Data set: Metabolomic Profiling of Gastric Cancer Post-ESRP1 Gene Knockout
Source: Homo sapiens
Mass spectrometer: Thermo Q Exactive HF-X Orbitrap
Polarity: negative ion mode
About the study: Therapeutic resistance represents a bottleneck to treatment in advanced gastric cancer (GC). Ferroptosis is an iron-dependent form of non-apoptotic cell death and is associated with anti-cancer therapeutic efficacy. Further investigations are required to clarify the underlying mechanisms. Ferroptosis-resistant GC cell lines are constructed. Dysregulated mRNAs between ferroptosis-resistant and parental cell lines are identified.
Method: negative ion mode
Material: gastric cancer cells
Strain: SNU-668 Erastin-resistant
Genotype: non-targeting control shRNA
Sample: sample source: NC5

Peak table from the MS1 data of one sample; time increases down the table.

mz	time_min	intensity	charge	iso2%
238.835	7.49	9.5e6	-	-
310.797	7.49	5.0e6	-	-
234.840	7.51	4.4e7	1	63
261.860	7.51	7.4e6	1	50
259.862	7.51	6.0e6	-	-
300.768	7.51	4.3e6	-	-
302.765	7.51	4.2e6	1	66
226.809	7.51	1.2e7	-	-
158.846	7.51	6.5e6	-	-
228.806	7.51	5.6e6	1	29
224.812	7.52	1.5e7	-	-
222.814	7.52	8.0e6	-	-
320.731	7.52	5.2e6	1	69
225.812	7.52	4.2e6	-	-
164.835	7.53	2.7e7	-	-
318.734	7.53	4.1e6	-	-
182.929	7.55	5.6e7	1	42
92.927	7.55	6.8e6	-	-
209.948	7.57	2.7e7	1	2
155.865	7.57	1.1e7	-	-
153.868	7.59	1.5e7	-	-
89.023	7.59	1.1e7	-	-
211.946	7.59	4.2e6	-	-
174.839	7.60	4.3e6	-	-
172.842	7.60	4.0e6	-	-
91.003	7.65	4.7e7	-	-
89.023	7.65	1.3e7	-	-
110.925	7.67	7.0e6	-	-
92.927	7.71	6.4e6	-	-
91.003	7.73	4.6e7	-	-
80.974	7.78	4.6e6	-	-
91.003	7.86	4.4e7	-	-
158.978	7.87	1.8e7	-	-
128.891	7.90	7.9e6	-	-
91.003	7.90	4.6e7	-	-
92.927	7.90	4.2e6	-	-
92.927	7.93	4.4e6	-	-
110.925	7.94	3.8e6	-	-
80.974	7.96	4.8e6	-	-
96.959	7.96	4.4e6	-	-
158.978	7.98	1.1e7	-	-
